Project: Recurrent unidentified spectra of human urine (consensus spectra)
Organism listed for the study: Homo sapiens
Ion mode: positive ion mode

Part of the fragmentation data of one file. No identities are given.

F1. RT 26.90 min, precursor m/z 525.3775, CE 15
525.3772 100
465.5667 2
191.1084 2
472.1323 1
299.1301 1
80.9032 1
437.3281 1
401.4603 1
522.3090 1
452.5276 1
304.9997 1
399.6616 1
270.9702 1
286.0957 1
450.7014 1
91.0040 1

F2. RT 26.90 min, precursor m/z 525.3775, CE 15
525.3771 100
136.0480 1
397.8539 1
284.9755 1
122.8630 1
496.8370 1
50.0525 1
347.2119 1
363.0333 1
374.7729 1
186.1772 1
149.1786 1
308.8899 1
383.3206 1
187.9598 1
241.0034 1
275.9680 1

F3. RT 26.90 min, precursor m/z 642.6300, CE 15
642.6301 100
178.2281 6
178.2169 5
519.0370 5
571.4005 5
638.9728 5
169.8558 5
286.9722 5
413.7975 5
158.8164 5
385.8674 5
386.4561 5
280.1746 4
542.7579 4
413.6957 4
59.0801 3

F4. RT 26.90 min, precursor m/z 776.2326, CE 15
371.1016 100
445.1203 33
429.0887 29
355.0700 25
299.0623 22
223.0641 17
297.0822 16
503.1085 12
281.0519 7
114.0663 5
168.7926 4
168.1669 4
579.5568 4
487.5127 4
237.9811 4
737.6370 4
597.6100 4
316.8424 4
325.8848 4
131.0411 4
444.1223 3
217.8892 3
369.6633 3

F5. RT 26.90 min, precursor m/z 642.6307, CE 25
642.6310 100
394.7463 6
89.0598 5
523.8619 5
335.3434 5
140.1470 5
510.6728 5
569.4259 5
603.1721 5
373.8662 5
189.9569 4
50.9101 3
153.9655 3

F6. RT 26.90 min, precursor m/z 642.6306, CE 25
642.6303 100
335.3434 7
89.0599 6
80.9481 6
133.0862 6
53.0298 5
82.0503 4
394.8846 4
193.0440 4
292.9151 4
307.9123 4
189.9755 4
378.8050 3
339.3077 3
232.0143 3
92.9379 2
57.9132 2
58.9958 2

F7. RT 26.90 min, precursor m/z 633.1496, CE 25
633.1494 100
228.9976 21
173.0780 8
230.9940 7
583.7285 6
621.8075 6
614.3398 6
80.9478 6
453.5532 5
209.8868 5
89.0596 5
321.2859 5
108.1377 5
297.7874 5
268.9717 5
140.8826 5
443.4954 5
389.6561 5
290.3538 5
344.6662 4
202.1235 3
518.8207 3

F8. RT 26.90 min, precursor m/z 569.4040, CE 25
569.4031 100
178.2280 5
80.9480 2
531.1980 2
556.6590 2
159.0534 2
420.5165 2
420.8202 2
379.4141 1
457.6606 1
90.9771 1
505.2125 1
57.0086 1
253.1439 1
267.9678 1
519.5755 1
127.0818 1

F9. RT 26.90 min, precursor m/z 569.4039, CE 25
569.4033 100
222.8772 2
425.0014 2
304.0031 2
419.2498 2
248.0535 1
420.2208 1
289.9301 1
95.0703 1
245.2019 1
323.9530 1
203.1861 1
57.9795 1
90.9773 1
195.8206 1

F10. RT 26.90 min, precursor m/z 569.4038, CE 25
569.4032 100
80.9480 2
107.9669 1
178.2144 1
529.0530 1
90.9767 1
540.0618 1
292.7095 1
293.0441 1
451.2853 1
141.9765 1
153.1736 1
229.7885 1
344.0077 1
234.7316 1
376.1814 1
412.7541 1
333.8217 1
89.0596 1
141.0255 1
204.7898 1

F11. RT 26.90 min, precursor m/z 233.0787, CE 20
233.0794 100
163.0281 45
207.0542 32
189.0434 25
194.9110 12
84.9598 11
175.1310 9
181.0379 9
186.0440 8
215.0892 6
119.0013 6
206.9118 6
224.9222 6
150.9214 6
212.9205 6
145.0170 5
56.9648 5
213.9196 5
206.0706 5
227.9015 5
210.1080 3
75.0754 3

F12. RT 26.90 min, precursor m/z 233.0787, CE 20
233.0789 100
207.0543 39
181.0385 17
204.0545 16
163.0280 14
230.0706 12
215.0894 8
186.0435 8
225.0645 7
160.0281 6
209.9800 5
231.1381 5
190.1413 5
212.9211 5
95.0993 4
91.1157 4
79.0869 4
80.9477 3

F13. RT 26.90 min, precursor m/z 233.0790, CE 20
233.0788 100
207.0543 31
181.0383 17
204.0543 16
230.0702 14
163.0278 10
212.9219 9
137.0122 7
215.0892 7
160.0285 6
225.0649 6
84.9600 5
183.8149 5
175.1311 5
53.8981 5
82.9807 3
74.9000 3

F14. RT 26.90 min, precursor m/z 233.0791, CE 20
233.0796 100
207.0545 32
163.0281 31
84.9599 13
189.0437 13
194.9114 12
209.9792 9
212.9223 9
153.0290 7
210.8987 7
119.0018 7
145.0175 6
215.0896 5
186.0440 5
213.9198 5
175.0127 5
182.0117 4
181.0387 4
211.8849 4
230.0701 4
155.1755 4
154.9764 4
172.1658 4
75.9900 4
73.0934 2
51.9146 2
79.9685 2

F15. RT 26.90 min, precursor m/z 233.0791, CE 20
233.0796 100
163.0280 35
189.0437 25
207.0549 18
194.9116 15
84.9598 14
212.9225 11
176.9010 7
195.9092 7
215.0893 7
145.0176 7
153.0293 6
213.9199 6
230.0704 5
217.9277 5
168.9808 4
186.0441 4
56.9650 4
209.9792 4
150.9201 4
58.0516 4
56.9179 2
163.8522 2

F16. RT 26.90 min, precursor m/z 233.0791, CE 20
233.0797 100
163.0282 26
207.0543 24
194.9116 20
189.0441 20
210.8999 15
84.9599 14
119.0017 8
212.9218 8
195.9095 7
178.2287 6
187.8829 5
230.0699 5
223.9045 5
145.0175 4
153.0288 4
213.9199 4
186.0443 4
206.9116 4
176.9009 4
60.0179 4
181.0395 4
187.0985 3
139.9884 3
93.8582 3
184.1305 3
135.9174 3
59.0749 3

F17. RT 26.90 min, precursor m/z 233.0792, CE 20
233.0800 100
163.0284 36
207.0548 34
189.0438 29
194.9117 15
145.0176 11
212.9223 11
84.9599 10
215.0898 8
102.9706 8
119.0019 7
153.0294 6
223.9041 6
176.9012 6
186.0444 5
230.0707 5
209.9789 5
187.8836 5
181.0390 5
70.9162 4
164.0012 4
224.9225 4
107.0774 4
100.8990 4
78.9369 4
138.9499 4
93.8980 4
70.9450 4

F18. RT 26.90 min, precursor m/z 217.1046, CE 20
217.1049 100

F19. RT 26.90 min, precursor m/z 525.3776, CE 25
525.3768 100
325.2298 4
80.9480 4
459.1679 4
184.8536 4
307.7852 4
74.0360 4
520.2490 4
407.9284 3
51.0289 3
372.0797 3
105.0474 3
108.8724 3
430.3486 2
76.1075 2

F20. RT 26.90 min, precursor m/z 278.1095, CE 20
278.1090 100
233.0700 8
234.0738 4
228.9155 4
251.0809 4
238.2025 4
161.8021 3
163.9913 3
198.9041 3
262.3132 3
63.9956 3
56.0777 2
204.8840 2

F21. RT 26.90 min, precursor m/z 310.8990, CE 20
283.1699 100
178.2262 43
89.0599 40
293.2134 33
292.9725 29
197.0931 25
113.1229 24
58.8884 20
269.2472 20
275.8580 18
103.0923 17
294.0121 16
279.2313 16
177.1279 16

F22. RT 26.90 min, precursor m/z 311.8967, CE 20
247.9045 100
283.1695 60
265.9142 41
284.1535 33
65.9176 29
265.1595 28
270.8701 28
271.8389 26
227.7530 26
206.0239 25
228.2661 25
59.0279 16
73.0286 16

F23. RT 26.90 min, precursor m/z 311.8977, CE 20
247.9044 100
190.0844 79
284.1551 58
283.1695 48
74.0967 36
266.7715 31
262.0238 28
265.1580 28
204.9339 27
300.2885 27
256.7962 26
84.9169 25
215.9426 24
83.9250 23
291.1973 18
166.8441 16
202.9446 16
88.8682 15
131.0359 14

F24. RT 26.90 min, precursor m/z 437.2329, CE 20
437.2360 100
288.9217 9
220.9346 5
188.8485 3
359.1657 3
406.0035 3
267.7775 3
330.7346 3
170.0183 3
344.2937 2
58.9460 2

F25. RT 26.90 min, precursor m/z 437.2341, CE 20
437.2366 100
288.9224 4
220.9348 3
177.8665 2
203.1742 2
379.7378 2
178.1704 2
66.9462 2
67.9913 1
358.8155 1
241.1930 1
90.0267 1
114.0246 1
395.8353 1

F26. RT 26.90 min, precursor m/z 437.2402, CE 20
437.2365 100
288.9217 3
178.2248 3
220.9347 3
348.2349 2
366.7776 2
263.2323 2
329.3434 2
89.0048 2
199.9659 1
51.9417 1
265.2930 1
75.9783 1
226.2350 1
382.7167 1

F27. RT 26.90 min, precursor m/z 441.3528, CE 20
441.3550 100
273.9800 3
422.1653 3
292.2963 3
268.2452 3
246.2060 3
349.7572 3
355.8452 2
227.1205 2
281.9962 2
130.8939 2
172.9848 2
74.9710 1

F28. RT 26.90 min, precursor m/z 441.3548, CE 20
441.3551 100
397.3699 4
389.3923 4
164.0720 3
145.9467 3
355.2184 3
202.1326 3
150.8237 2
97.9507 2

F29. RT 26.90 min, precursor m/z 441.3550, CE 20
441.3547 100
418.2070 3
229.8506 3
148.1719 2
240.2528 2
189.0517 2
409.3837 2
384.2293 2
164.7985 2
256.7290 1
261.8807 1

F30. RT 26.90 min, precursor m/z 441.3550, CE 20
441.3549 100
438.3837 3
343.3765 2
186.9376 2
123.8663 2
381.8699 2
296.9930 2
286.9965 2
162.9210 2
203.0495 2
292.9317 2
296.8411 2
99.0747 1
70.9240 1

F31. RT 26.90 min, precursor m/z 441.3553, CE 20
441.3551 100
288.9225 3
288.8810 2
318.1147 2
238.2621 2
132.0703 2
284.2964 2
141.1020 2
340.4176 2
53.0562 2
165.0726 2
427.7701 2
195.9318 2
327.6760 2
344.8114 1
137.9115 1

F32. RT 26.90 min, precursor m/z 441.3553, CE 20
441.3552 100
254.1883 5
397.0722 5
91.9958 5
438.1852 5
148.9261 4
190.0329 4
160.9157 4
277.8665 3
324.0409 3
420.8100 3
109.8949 2

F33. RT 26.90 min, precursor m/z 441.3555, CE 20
441.3551 100
178.2265 2
107.9666 1
114.0660 1
127.9224 1
271.7043 1
182.9154 1
401.2528 1
238.9547 1
169.9458 1

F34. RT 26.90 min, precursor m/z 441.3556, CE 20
441.3549 100
178.2297 6
297.8718 3
420.0299 3
126.9243 3
146.0188 3
74.9767 3
133.8434 3
255.0075 3
439.0893 3
209.8847 3
214.2056 2
280.9756 2

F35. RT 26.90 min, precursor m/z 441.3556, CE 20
441.3551 100
92.0448 3
80.0552 3
432.8636 3
141.8809 3
276.8534 3
69.9453 3
225.9948 3
298.2374 2
138.0939 2

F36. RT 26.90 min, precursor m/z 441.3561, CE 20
441.3554 100
269.8719 5
270.8695 5
64.0290 3
250.1857 3
362.9168 3
270.3202 3
286.9589 3
173.1176 3
266.3096 3
89.0764 3
94.9452 3
257.1915 3
62.9206 2
126.8605 2
199.8052 2
58.0437 2

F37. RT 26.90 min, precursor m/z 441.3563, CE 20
441.3555 100
137.0489 2
422.2560 2
114.0661 2
87.0263 2
420.8278 2
258.0927 1
112.1276 1
231.9053 1
275.8152 1
233.7880 1
298.8853 1
104.0338 1

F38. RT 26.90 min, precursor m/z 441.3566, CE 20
441.3553 100
179.9306 2
75.9480 2
253.9358 2
130.0937 2
166.2109 1
57.0311 1
329.2461 1
304.3102 1
331.7969 1
205.9683 1
188.9419 1
70.9646 1

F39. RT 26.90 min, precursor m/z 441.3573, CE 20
441.3560 100
299.7220 4
130.8739 4
207.2020 3
175.0034 3
227.2597 2
68.9840 2
153.0237 2
176.2110 2

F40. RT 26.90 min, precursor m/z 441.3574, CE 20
441.3556 100
178.2270 2
222.8531 2
93.9725 2
183.0983 2
342.4063 2
262.7563 2
395.8219 2
200.8147 2
123.1630 2
82.0024 1
69.9213 1
202.1416 1
294.8990 1

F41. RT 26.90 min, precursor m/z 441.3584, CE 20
441.3556 100
409.0073 2
263.1420 2
77.0859 2
206.8107 2
363.8777 2
334.2992 2
246.8347 2
350.8849 2
308.1760 2
236.8220 1
278.1790 1

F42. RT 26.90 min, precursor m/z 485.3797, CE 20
485.3823 100
178.2288 5
468.3585 4
295.7271 3
441.5099 3
392.8040 3
419.2708 3
164.0275 3
418.2570 3
133.0864 3
129.1608 3
183.8494 3
384.3388 3
196.9716 3
126.9926 2
220.9058 2
107.9810 2
119.9079 2

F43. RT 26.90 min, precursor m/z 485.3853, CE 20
485.3825 100
207.9242 2
182.7840 2
235.9988 2
300.8720 2
442.2597 2
472.2357 2
177.1135 2

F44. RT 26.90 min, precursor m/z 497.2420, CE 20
497.2367 100
256.0589 5
458.0497 4
108.8661 4
490.9354 4
476.5323 4
416.0822 4
279.9914 4
102.1425 4
417.8478 4
87.9573 4
134.0853 3

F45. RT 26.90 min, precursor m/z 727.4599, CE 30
727.4598 100
359.2184 11
358.2345 7
357.2030 4
184.0725 4
317.2082 3
358.2067 3
95.0846 3
264.2678 3
89.0587 2
359.1823 2
109.1001 2
81.0689 2
149.0439 2
71.0845 2
57.0689 2
73.0458 1
299.0609 1
91.0563 1
83.0845 1
97.1002 1
133.0849 1
369.3508 1
67.0533 1
225.0420 1
239.0939 1
167.0544 1
85.1002 1

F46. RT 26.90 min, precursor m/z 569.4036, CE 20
569.4028 100
90.9769 2
107.9668 2
353.0914 2
515.1161 2
242.9506 2
81.1152 2
457.2391 2
544.3809 1
363.3578 1
246.7184 1
148.1192 1
217.0709 1
106.9759 1
191.8461 1

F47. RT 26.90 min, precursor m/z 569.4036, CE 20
569.4030 100
316.0488 2
504.1009 2
246.0521 2
242.9165 2
346.9069 2
295.1904 2
361.2937 2
348.0315 2
419.7169 2
309.0331 2
97.9901 1
182.0219 1
133.8603 1
564.0313 1
353.8618 1
69.0862 1

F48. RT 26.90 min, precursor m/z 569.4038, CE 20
569.4030 100
61.9827 1
66.0018 1
473.2942 1
71.0473 1
499.5387 1
134.9242 1
181.0076 1
500.4238 1
191.1902 1
67.0500 1
71.9716 1
279.1765 1
71.9394 1

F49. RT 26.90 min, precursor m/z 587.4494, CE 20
587.4506 100
288.9223 4
439.1509 4
197.9277 3
205.7720 3
206.1407 3
346.8335 3
137.1372 3
185.0374 3
572.8590 3
562.0210 3
237.0347 3
212.9247 3
508.8224 3
84.8982 3
140.1808 2
170.1166 2
138.9313 2

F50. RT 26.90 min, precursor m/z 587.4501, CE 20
587.4498 100
178.2288 10
284.0799 7
534.3940 6
169.8728 6
519.1475 6
338.2656 6
77.9501 5
518.5954 5
196.0592 5
261.7190 5
381.2030 5
378.2308 5
83.1058 3
473.1463 3
144.9737 3

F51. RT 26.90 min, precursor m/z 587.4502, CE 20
587.4512 100
469.2389 3
288.9229 3
193.9978 3
511.1712 3
444.9700 3
449.3400 3
131.0298 3
73.9921 2
205.0385 2
138.0312 2
220.0799 2
118.0942 2
391.2753 1
